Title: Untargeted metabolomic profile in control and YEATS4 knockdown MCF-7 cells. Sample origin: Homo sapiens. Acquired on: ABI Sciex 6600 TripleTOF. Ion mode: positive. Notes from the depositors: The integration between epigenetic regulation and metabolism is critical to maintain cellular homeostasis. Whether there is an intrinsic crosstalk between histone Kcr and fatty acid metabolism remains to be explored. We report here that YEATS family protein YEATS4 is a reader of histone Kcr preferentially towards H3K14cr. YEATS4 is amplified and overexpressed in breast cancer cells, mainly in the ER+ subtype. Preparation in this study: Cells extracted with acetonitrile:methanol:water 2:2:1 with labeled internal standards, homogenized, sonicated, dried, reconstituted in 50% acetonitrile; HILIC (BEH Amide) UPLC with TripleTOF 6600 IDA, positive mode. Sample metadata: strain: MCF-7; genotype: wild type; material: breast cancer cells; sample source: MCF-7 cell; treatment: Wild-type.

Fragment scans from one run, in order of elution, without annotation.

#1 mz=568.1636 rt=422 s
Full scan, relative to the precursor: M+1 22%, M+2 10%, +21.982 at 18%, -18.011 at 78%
	136.044[6]
	177.039[99]
	193.068[4]
	211.077[8]
	231.055[29]
	235.028[6]
	243.050[24]
	245.074[13]
	271.035[9]
	288.078[6]
	306.088[21]
	318.064[6]
	346.070[8]
	421.100[100]
	475.116[29]
	487.116[3]
	490.248[5]
	532.134[3]
	550.150[57]

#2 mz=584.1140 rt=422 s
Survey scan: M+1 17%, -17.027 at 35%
	97.030[100]
	177.037[13]
	209.061[2]
	227.073[8]
	243.052[3]
	274.978[11]
	292.991[10]
	306.086[2]
	307.043[11]
	405.026[59]
	421.103[16]
	475.119[4]
	550.144[5]

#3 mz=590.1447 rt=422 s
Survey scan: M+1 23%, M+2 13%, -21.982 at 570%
	86.099[1]
	97.031[5]
	176.996[1]
	221.059[1]
	227.064[1]
	250.062[1]
	251.075[1]
	267.056[1]
	274.985[3]
	278.079[2]
	292.998[2]
	296.100[1]
	299.024[2]
	307.048[2]
	310.065[1]
	317.040[2]
	362.063[3]
	386.035[1]
	404.059[1]
	405.023[9]
	425.069[1]
	427.004[9]
	428.007[8]
	443.081[14]
	461.102[17]
	515.120[1]
	527.108[1]
	528.148[1]
	554.123[2]
	555.113[1]
	570.385[1]
	572.135[27]
	573.114[2]
	584.195[1]
	588.326[1]
	590.144[100]

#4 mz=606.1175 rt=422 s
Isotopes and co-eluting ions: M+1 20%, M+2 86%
	123.062[7]
	138.059[10]
	164.210[3]
	169.103[7]
	180.095[7]
	184.068[7]
	186.087[7]
	202.079[7]
	204.094[14]
	205.091[3]
	254.137[3]
	258.046[3]
	266.253[3]
	267.125[3]
	268.015[3]
	298.152[7]
	312.067[7]
	332.158[7]
	333.001[7]
	344.042[7]
	385.174[7]
	403.204[75]
	427.010[7]
	427.998[7]
	442.975[10]
	443.096[7]
	443.981[14]
	459.058[10]
	461.111[7]
	477.137[43]
	562.335[7]
	572.128[17]
	588.108[54]
	590.141[55]
	590.329[7]
	606.123[100]

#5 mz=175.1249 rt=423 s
	60.060[4]
	70.067[100]
	71.051[4]
	84.085[4]
	88.086[3]
	101.021[3]
	112.078[3]
	116.077[3]
	130.103[4]

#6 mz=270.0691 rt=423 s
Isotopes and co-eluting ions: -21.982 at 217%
	52.986[100]
	59.050[50]
	68.043[50]
	70.069[100]
	71.916[50]
	72.888[50]
	81.073[50]
	83.957[50]
	92.057[50]
	93.061[100]
	107.048[50]
	110.080[50]
	116.965[50]
	124.087[50]
	135.101[50]
	136.075[100]
	137.034[50]
	141.056[50]
	149.034[50]
	161.136[50]
	166.081[50]
	171.840[50]
	180.080[50]
	183.235[50]
	190.131[50]
	192.124[50]
	193.111[50]
	194.147[50]
	196.079[50]
	197.104[50]
	206.769[50]
	208.174[50]
	210.125[50]
	224.149[50]
	234.120[50]
	244.280[50]

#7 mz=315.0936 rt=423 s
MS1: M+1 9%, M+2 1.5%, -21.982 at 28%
	66.033[1]
	70.067[4]
	72.085[2]
	97.030[4]
	110.026[1]
	124.037[1]
	132.072[1]
	135.093[1]
	136.042[1]
	137.108[1]
	138.058[2]
	154.014[2]
	156.035[1]
	160.071[1]
	182.050[28]
	211.079[1]
	239.070[3]
	256.079[1]
	257.085[19]
	315.091[100]

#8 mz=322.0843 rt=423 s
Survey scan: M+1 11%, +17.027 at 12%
	44.049[3]
	69.036[3]
	76.041[3]
	84.044[13]
	85.039[3]
	102.056[4]
	109.079[11]
	110.051[4]
	111.091[3]
	112.043[3]
	113.036[3]
	130.050[7]
	131.052[4]
	135.056[6]
	136.044[4]
	148.066[3]
	153.071[17]
	154.082[4]
	155.087[94]
	156.095[11]
	175.022[3]
	181.066[100]
	182.077[15]
	183.081[3]
	185.043[3]
	187.085[3]
	193.027[3]
	199.078[3]
	210.096[6]
	211.026[6]
	229.030[3]
	239.096[4]
	247.038[3]
	256.103[17]
	257.114[4]
	315.091[25]

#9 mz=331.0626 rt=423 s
	56.967[28]
	70.069[19]
	72.964[19]
	84.083[19]
	98.987[38]
	109.993[28]
	120.018[19]
	123.061[28]
	124.012[19]
	126.028[19]
	128.010[19]
	129.111[19]
	136.069[19]
	137.039[19]
	152.039[19]
	153.072[19]
	154.027[19]
	155.092[19]
	156.081[19]
	157.101[19]
	163.057[19]
	165.043[19]
	179.053[19]
	181.067[95]
	183.053[19]
	185.101[19]
	195.051[38]
	199.080[19]
	202.039[19]
	207.050[100]
	209.101[19]
	225.065[75]
	243.087[19]
	251.048[47]
	269.060[53]
	287.073[28]

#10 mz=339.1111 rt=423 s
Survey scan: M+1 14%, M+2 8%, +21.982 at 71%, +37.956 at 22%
	85.041[3]
	109.081[6]
	110.049[2]
	130.055[2]
	131.050[9]
	153.071[6]
	154.077[4]
	155.087[65]
	156.099[4]
	181.067[100]
	182.073[11]
	185.043[5]
	239.096[3]
	247.056[3]
	256.103[26]
	257.107[5]
	322.087[4]

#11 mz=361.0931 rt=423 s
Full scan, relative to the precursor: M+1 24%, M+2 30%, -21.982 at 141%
	70.069[23]
	84.082[15]
	84.915[8]
	85.033[8]
	116.069[15]
	123.058[15]
	131.045[15]
	136.067[38]
	143.053[8]
	147.115[8]
	147.957[8]
	152.041[31]
	153.071[15]
	155.085[100]
	156.099[15]
	167.049[62]
	177.069[15]
	181.066[99]
	185.103[15]
	187.106[15]
	195.085[23]
	203.049[15]
	205.065[15]
	217.069[23]
	223.075[23]
	239.098[15]
	241.095[15]
	251.072[31]
	254.137[15]
	256.101[31]
	269.141[15]
	278.084[53]
	279.071[23]
	296.093[82]
	315.156[15]
	322.092[15]

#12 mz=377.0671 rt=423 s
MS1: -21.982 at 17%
	58.944[50]
	70.067[50]
	84.083[100]
	102.057[50]
	112.087[100]
	115.957[50]
	117.033[50]
	123.878[50]
	129.103[100]
	136.046[50]
	165.077[50]
	167.049[100]
	175.132[50]
	183.009[50]
	200.116[50]
	200.791[50]
	203.055[50]
	215.055[50]
	232.124[50]
	240.728[50]
	246.047[50]
	254.108[50]
	257.049[50]
	258.043[50]
	262.155[50]
	269.153[50]
	272.198[50]
	273.809[50]
	278.095[100]
	279.059[50]
	294.041[100]
	296.112[50]
	297.156[50]
	308.160[50]
	311.105[50]
	312.063[100]

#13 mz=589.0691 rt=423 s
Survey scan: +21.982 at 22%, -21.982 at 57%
	72.083[4]
	147.115[2]
	187.116[2]
	200.936[5]
	249.066[4]
	258.165[2]
	276.170[7]
	286.156[2]
	296.976[6]
	314.161[4]
	314.979[3]
	329.033[10]
	347.046[3]
	375.238[5]
	384.022[2]
	427.007[100]
	443.096[2]
	460.095[2]
	509.099[2]

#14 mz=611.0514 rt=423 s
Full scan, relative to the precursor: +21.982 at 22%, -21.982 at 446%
	158.827[5]
	162.919[5]
	199.892[5]
	200.942[5]
	206.095[9]
	221.050[5]
	224.880[5]
	227.762[5]
	229.034[5]
	281.059[5]
	293.901[5]
	303.069[5]
	308.723[5]
	314.137[5]
	314.979[5]
	336.941[5]
	342.022[5]
	346.415[5]
	347.051[5]
	351.026[5]
	355.077[14]
	356.081[14]
	362.055[5]
	363.187[5]
	368.029[9]
	417.124[5]
	427.004[29]
	448.997[100]
	468.952[9]
	490.080[9]
	532.128[5]
	534.163[5]
	536.133[5]
	589.312[44]
	593.173[9]
	611.057[9]

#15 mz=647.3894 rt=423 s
	129.104[29]
	137.061[7]
	147.928[7]
	156.100[7]
	169.802[7]
	232.085[7]
	244.184[14]
	279.167[7]
	284.116[7]
	298.065[7]
	298.900[7]
	299.036[7]
	299.897[7]
	317.160[7]
	322.080[7]
	329.234[22]
	336.882[7]
	340.135[7]
	346.047[14]
	352.022[7]
	354.074[7]
	356.100[14]
	444.295[100]
	444.992[14]
	448.994[22]
	463.114[7]
	463.786[7]
	464.807[7]
	487.939[7]
	488.439[7]
	490.307[7]
	497.359[7]
	507.870[7]
	511.430[7]
	516.812[7]
	532.329[14]

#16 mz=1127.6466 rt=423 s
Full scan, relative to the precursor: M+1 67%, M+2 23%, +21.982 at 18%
	145.994[1]
	165.827[1]
	174.179[1]
	237.019[1]
	241.208[1]
	245.155[1]
	265.740[1]
	269.044[1]
	277.725[1]
	281.766[1]
	314.181[1]
	325.195[1]
	329.221[1]
	343.094[1]
	346.041[1]
	348.089[1]
	431.444[1]
	438.311[1]
	444.304[2]
	447.239[1]
	466.201[1]
	469.375[1]
	489.178[1]
	489.486[1]
	500.310[1]
	550.408[1]
	553.234[1]
	556.538[1]
	647.242[1]
	647.385[3]
	651.489[1]
	656.845[1]
	677.872[1]
	715.456[1]
	737.978[1]
	1127.646[100]

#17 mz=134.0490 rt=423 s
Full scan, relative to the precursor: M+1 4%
	41.914[2]
	43.018[51]
	43.991[2]
	44.955[2]
	46.031[30]
	47.056[2]
	49.067[2]
	51.014[2]
	51.947[2]
	52.943[2]
	55.982[2]
	57.031[2]
	60.080[2]
	60.922[2]
	61.908[2]
	63.092[2]
	64.020[2]
	64.931[9]
	66.914[3]
	67.903[2]
	70.032[45]
	71.902[2]
	74.027[100]
	77.038[3]
	78.004[3]
	88.046[14]
	91.072[2]
	93.019[2]
	97.121[2]
	97.968[2]
	98.898[2]
	100.061[2]
	104.062[2]
	116.958[3]
	118.072[3]
	121.882[3]

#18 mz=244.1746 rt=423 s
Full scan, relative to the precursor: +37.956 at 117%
	43.019[11]
	46.065[11]
	56.049[22]
	58.023[11]
	60.045[33]
	64.927[11]
	69.036[11]
	70.068[83]
	72.081[22]
	72.914[11]
	74.024[22]
	83.062[11]
	84.083[100]
	88.043[11]
	91.920[11]
	93.054[11]
	99.936[11]
	101.012[11]
	101.134[11]
	112.059[11]
	116.079[33]
	117.071[22]
	123.059[11]
	125.069[11]
	127.089[11]
	130.091[33]
	131.095[11]
	134.100[11]
	140.056[11]
	147.117[11]
	166.057[11]
	175.119[11]
	180.131[11]
	181.109[11]
	182.035[11]
	229.136[22]

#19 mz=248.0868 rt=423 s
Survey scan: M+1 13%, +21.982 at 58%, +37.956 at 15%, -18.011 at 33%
	55.014[8]
	56.050[16]
	57.033[8]
	61.028[16]
	69.040[8]
	70.068[16]
	72.084[24]
	73.029[24]
	74.996[8]
	78.011[8]
	80.051[16]
	83.065[8]
	84.046[100]
	85.026[16]
	94.071[16]
	97.031[24]
	98.993[8]
	100.084[8]
	101.025[41]
	102.055[24]
	107.091[8]
	110.070[8]
	114.054[8]
	115.044[16]
	120.013[8]
	121.059[8]
	122.062[8]
	124.092[16]
	130.056[16]
	131.037[8]
	133.035[8]
	136.067[66]
	137.072[24]
	138.059[68]
	150.058[24]
	166.056[16]

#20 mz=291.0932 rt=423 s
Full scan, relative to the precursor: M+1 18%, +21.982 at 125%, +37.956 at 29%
	70.031[13]
	74.024[7]
	84.080[2]
	88.042[100]
	97.037[2]
	116.036[15]
	130.055[18]
	134.047[9]
	141.073[2]
	147.114[2]
	157.066[2]
	158.054[3]
	162.025[2]
	185.057[2]
	227.018[2]
	231.991[3]

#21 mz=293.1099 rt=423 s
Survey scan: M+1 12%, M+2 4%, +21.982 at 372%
	41.038[3]
	42.018[3]
	46.066[6]
	56.051[3]
	60.048[6]
	64.011[3]
	70.064[6]
	74.063[9]
	74.901[3]
	77.928[3]
	81.039[6]
	84.048[3]
	86.060[19]
	88.040[28]
	89.050[3]
	90.046[3]
	102.060[12]
	104.075[6]
	110.073[9]
	111.876[3]
	114.054[15]
	116.036[3]
	120.056[3]
	124.047[3]
	128.081[3]
	130.056[6]
	132.069[100]
	132.967[3]
	134.048[6]
	136.937[6]
	138.056[3]
	158.896[3]
	160.064[58]
	175.122[3]
	180.980[3]
	188.194[3]

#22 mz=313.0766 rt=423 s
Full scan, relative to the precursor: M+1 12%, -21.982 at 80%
	41.041[20]
	63.914[20]
	72.084[20]
	91.062[20]
	94.934[20]
	95.063[20]
	99.908[20]
	103.124[20]
	107.058[20]
	110.018[20]
	111.873[20]
	112.038[20]
	114.043[20]
	130.050[20]
	132.070[60]
	133.058[20]
	141.865[20]
	149.029[20]
	150.029[20]
	153.812[20]
	156.030[60]
	160.074[20]
	164.159[20]
	168.147[20]
	176.942[20]
	180.939[20]
	181.085[20]
	183.235[20]
	186.897[20]
	193.076[20]
	198.048[100]
	227.058[20]
	232.118[20]
	243.306[20]
	248.064[20]
	251.019[20]

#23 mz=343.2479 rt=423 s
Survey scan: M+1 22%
	70.065[6]
	72.082[100]
	97.030[8]
	98.035[9]
	123.061[3]
	175.124[4]
	229.136[2]
	246.125[2]
	255.160[2]
	272.188[2]

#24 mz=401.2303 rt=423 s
	60.058[25]
	70.067[38]
	72.083[63]
	97.028[25]
	112.089[25]
	123.061[13]
	129.107[25]
	129.833[13]
	136.064[25]
	154.053[13]
	157.110[13]
	158.101[13]
	169.077[13]
	175.126[38]
	181.092[13]
	199.111[13]
	202.811[13]
	207.983[13]
	209.093[25]
	212.134[13]
	215.144[13]
	223.019[13]
	228.082[13]
	232.270[13]
	237.144[13]
	245.127[13]
	246.125[13]
	250.120[13]
	254.171[51]
	255.157[25]
	268.084[13]
	269.125[13]
	272.181[100]
	284.182[13]
	383.224[38]
	384.196[25]

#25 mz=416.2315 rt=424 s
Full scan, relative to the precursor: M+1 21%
	46.066[4]
	70.067[27]
	84.087[6]
	85.104[4]
	101.114[4]
	129.109[8]
	130.091[6]
	147.114[8]
	155.087[4]
	167.082[4]
	173.099[4]
	185.091[10]
	186.129[8]
	196.067[4]
	204.138[22]
	213.097[6]
	252.100[4]
	255.166[4]
	283.185[4]
	301.196[100]
	337.210[4]
	341.188[4]
	398.236[4]
	399.187[4]
	401.220[4]

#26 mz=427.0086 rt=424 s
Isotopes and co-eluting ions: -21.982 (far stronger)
	70.065[17]
	97.032[33]
	110.070[17]
	129.101[8]
	130.055[8]
	131.058[8]
	136.065[100]
	137.067[63]
	142.036[8]
	144.071[8]
	148.923[8]
	155.084[8]
	156.099[8]
	163.952[8]
	165.097[8]
	165.211[8]
	175.102[8]
	185.105[17]
	200.938[33]
	204.144[17]
	204.912[8]
	216.997[8]
	232.960[8]
	241.101[8]
	249.063[8]
	250.098[8]
	252.105[8]
	269.266[8]
	271.998[17]
	286.016[8]
	298.295[8]
	301.198[33]
	311.155[8]
	347.043[17]
	386.024[17]
	416.195[17]

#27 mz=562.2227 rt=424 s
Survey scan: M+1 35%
	43.981[13]
	46.031[13]
	47.013[13]
	71.919[13]
	126.060[52]
	129.055[13]
	133.071[26]
	137.049[13]
	138.056[13]
	145.124[13]
	156.092[13]
	160.016[13]
	186.077[13]
	191.910[13]
	192.955[13]
	195.083[13]
	204.092[100]
	209.933[13]
	212.765[13]
	226.760[26]
	277.173[13]
	296.098[13]
	296.863[13]
	311.031[13]
	324.098[13]
	331.728[13]
	341.126[26]
	342.097[26]
	350.218[13]
	359.148[26]
	373.903[13]
	386.016[13]
	399.732[13]
	414.062[13]
	442.186[39]
	466.001[39]

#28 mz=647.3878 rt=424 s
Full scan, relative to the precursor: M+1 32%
	129.106[12]
	154.201[3]
	158.805[3]
	166.152[3]
	176.025[3]
	178.897[3]
	181.927[3]
	183.955[3]
	186.075[6]
	186.215[3]
	188.076[3]
	195.880[3]
	198.238[3]
	201.091[3]
	202.131[3]
	204.106[3]
	215.129[6]
	217.044[6]
	244.179[9]
	258.744[3]
	270.145[3]
	283.275[3]
	302.145[3]
	323.084[3]
	329.226[14]
	342.349[3]
	346.039[3]
	359.140[3]
	362.167[3]
	366.349[3]
	444.289[50]
	455.476[3]
	457.963[3]
	461.214[3]
	532.323[6]
	647.385[100]

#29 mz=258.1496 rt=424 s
	60.082[9]
	71.076[2]
	86.097[27]
	98.987[6]
	104.111[100]
	125.005[41]
	166.070[7]
	184.083[16]

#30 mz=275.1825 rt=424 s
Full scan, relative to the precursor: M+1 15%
	56.052[10]
	60.082[14]
	83.063[31]
	84.084[100]
	86.100[10]
	98.986[10]
	101.073[19]
	102.062[10]
	104.109[59]
	114.059[5]
	120.863[5]
	123.047[10]
	125.005[19]
	126.060[5]
	128.080[10]
	129.106[76]
	130.093[35]
	142.038[10]
	144.009[5]
	145.902[5]
	147.115[24]
	154.063[5]
	155.035[10]
	156.037[5]
	157.103[10]
	168.988[5]
	169.994[5]
	174.008[5]
	184.083[14]
	195.106[5]
	199.080[5]
	201.016[5]
	222.132[10]
	233.067[10]
	239.152[14]
	257.168[19]

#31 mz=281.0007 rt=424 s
	43.022[25]
	57.071[50]
	59.077[25]
	83.060[25]
	84.049[25]
	86.101[25]
	104.889[25]
	123.047[25]
	129.106[25]
	129.973[25]
	136.062[25]
	138.967[25]
	145.090[50]
	147.112[50]
	147.967[25]
	149.027[50]
	150.033[75]
	151.033[100]
	161.052[50]
	166.074[25]
	179.946[50]
	182.810[25]
	191.023[25]
	193.979[25]
	196.849[21]
	197.977[21]
	198.866[21]
	201.056[21]
	202.035[25]
	203.065[25]
	211.267[25]
	221.996[25]
	239.144[25]
	247.158[25]
	256.875[25]
	257.150[25]

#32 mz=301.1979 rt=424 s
	46.064[25]
	70.070[50]
	82.964[25]
	84.084[100]
	88.024[25]
	109.099[25]
	110.077[25]
	123.075[25]
	126.057[50]
	129.104[25]
	130.053[25]
	135.090[25]
	140.066[25]
	141.110[25]
	166.061[25]
	167.144[25]
	173.105[75]
	185.061[25]
	195.116[25]
	196.103[25]
	205.939[21]
	209.089[21]
	210.777[21]
	212.120[21]
	213.130[21]
	213.948[21]
	215.820[21]
	216.130[21]
	220.003[21]
	221.019[25]
	221.140[21]
	224.093[25]
	238.082[25]
	241.134[25]
	253.076[25]
	258.766[25]

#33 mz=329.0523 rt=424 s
	55.058[8]
	70.071[24]
	98.986[100]
	100.991[8]
	115.089[16]
	116.077[16]
	125.077[8]
	127.095[8]
	127.841[8]
	130.103[8]
	138.061[8]
	140.088[8]
	144.088[8]
	153.067[16]
	155.091[8]
	155.974[8]
	156.120[16]
	161.107[8]
	173.094[8]
	175.130[16]
	194.071[8]
	195.081[16]
	196.103[8]
	197.114[24]
	199.100[8]
	210.092[8]
	212.145[8]
	213.139[8]
	213.767[8]
	215.125[8]
	231.097[8]
	232.152[16]
	237.064[8]
	241.134[8]
	255.149[16]
	270.117[16]

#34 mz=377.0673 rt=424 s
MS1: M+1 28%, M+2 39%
	70.067[33]
	84.086[67]
	86.107[33]
	98.986[100]
	121.081[33]
	128.073[33]
	130.117[67]
	132.061[33]
	147.119[33]
	174.064[33]
	175.128[67]
	183.011[33]
	185.106[33]
	203.067[33]
	216.159[33]
	220.049[33]
	221.155[33]
	237.142[29]
	238.017[29]
	239.287[29]
	239.750[29]
	240.009[29]
	240.979[29]
	243.144[29]
	243.973[29]
	249.738[33]
	257.076[33]
	262.146[33]
	272.137[29]
	273.749[29]
	285.707[33]
	286.321[33]
	295.201[33]
	312.070[100]
	359.655[33]
	360.169[33]

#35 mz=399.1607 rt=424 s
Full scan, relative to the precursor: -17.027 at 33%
	70.068[26]
	70.988[6]
	74.067[6]
	86.097[6]
	89.031[6]
	97.028[52]
	99.066[6]
	100.077[13]
	101.049[6]
	102.057[32]
	123.061[6]
	129.060[6]
	131.020[6]
	136.067[95]
	144.991[6]
	156.081[6]
	163.056[6]
	178.079[6]
	181.096[6]
	185.087[6]
	195.071[6]
	196.059[6]
	210.086[6]
	210.879[6]
	227.111[6]
	250.100[100]
	253.141[6]
	264.104[6]
	267.121[6]
	280.004[6]
	298.109[13]
	302.150[26]
	308.908[6]
	311.683[6]
	312.053[6]
	340.939[13]

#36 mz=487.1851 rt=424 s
	70.069[8]
	84.084[16]
	87.056[8]
	123.053[8]
	129.104[100]
	130.053[8]
	140.020[8]
	184.079[8]
	198.135[8]
	212.151[12]
	226.123[80]
	237.140[16]
	243.164[33]
	244.177[8]
	250.100[12]
	267.065[12]
	313.164[8]
	319.158[8]
	326.189[16]
	337.158[23]
	345.187[8]
	354.191[16]
	355.170[16]
	358.137[16]
	367.129[16]
	370.235[8]
	372.204[12]
	373.189[8]
	381.205[12]
	386.033[12]
	390.222[8]
	398.230[12]
	399.210[12]
	416.241[36]
	469.165[12]
	470.258[23]

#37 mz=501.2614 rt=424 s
	100.075[8]
	129.109[25]
	134.027[8]
	136.052[8]
	166.045[8]
	175.882[8]
	182.081[8]
	185.103[8]
	202.249[8]
	203.115[8]
	212.089[8]
	221.090[8]
	226.125[17]
	240.097[8]
	244.175[8]
	267.056[8]
	277.138[8]
	279.013[8]
	284.758[8]
	293.299[8]
	298.106[8]
	301.855[8]
	311.172[8]
	316.090[8]
	316.678[8]
	324.161[8]
	326.207[8]
	340.031[8]
	354.019[8]
	354.146[8]
	355.135[8]
	358.140[8]
	367.140[17]
	386.226[42]
	416.241[17]
	487.278[100]

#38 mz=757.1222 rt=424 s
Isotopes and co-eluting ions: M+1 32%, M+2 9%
	97.030[3]
	120.988[2]
	131.029[2]
	136.067[17]
	148.984[2]
	150.081[2]
	213.106[2]
	232.096[8]
	250.094[13]
	290.794[2]
	331.764[2]
	347.012[2]
	348.086[25]
	384.656[2]
	405.966[3]
	410.059[5]
	426.105[2]
	428.053[7]
	444.109[3]
	448.045[2]
	450.977[2]
	482.920[2]
	485.075[2]
	490.003[2]
	501.231[3]
	506.066[3]
	508.016[12]
	509.861[2]
	519.089[2]
	524.090[3]
	575.724[2]
	587.424[2]
	588.160[2]
	604.042[32]
	622.046[15]
	757.122[100]

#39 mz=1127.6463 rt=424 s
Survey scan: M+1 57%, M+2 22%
	110.893[1]
	136.055[1]
	143.979[1]
	203.821[1]
	232.090[2]
	279.179[1]
	339.897[1]
	340.166[1]
	348.078[3]
	364.694[1]
	368.849[1]
	384.312[1]
	393.184[1]
	410.039[1]
	412.011[1]
	449.429[1]
	474.663[1]
	508.019[2]
	531.859[1]
	567.800[1]
	574.888[1]
	581.980[1]
	590.128[1]
	604.063[2]
	622.074[1]
	635.543[2]
	664.441[1]
	703.038[1]
	756.890[1]
	757.114[6]
	757.346[1]
	805.955[1]
	867.463[1]
	904.456[1]
	915.432[1]
	1127.656[100]

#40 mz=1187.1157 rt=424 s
	285.278[5]
	321.782[5]
	384.105[5]
	394.213[9]
	420.887[5]
	426.282[5]
	470.243[5]
	475.009[5]
	479.778[5]
	481.257[19]
	482.256[5]
	541.257[5]
	562.352[5]
	619.371[5]
	620.112[5]
	628.329[23]
	629.291[5]
	669.610[5]
	681.936[5]
	699.335[5]
	719.130[5]
	828.412[9]
	946.969[9]
	981.513[14]
	990.516[14]
	1038.050[30]
	1038.557[31]
	1047.080[19]
	1047.562[39]
	1104.589[9]
	1111.560[9]
	1120.588[35]
	1121.125[23]
	1127.628[100]
	1127.840[9]
	1187.119[60]
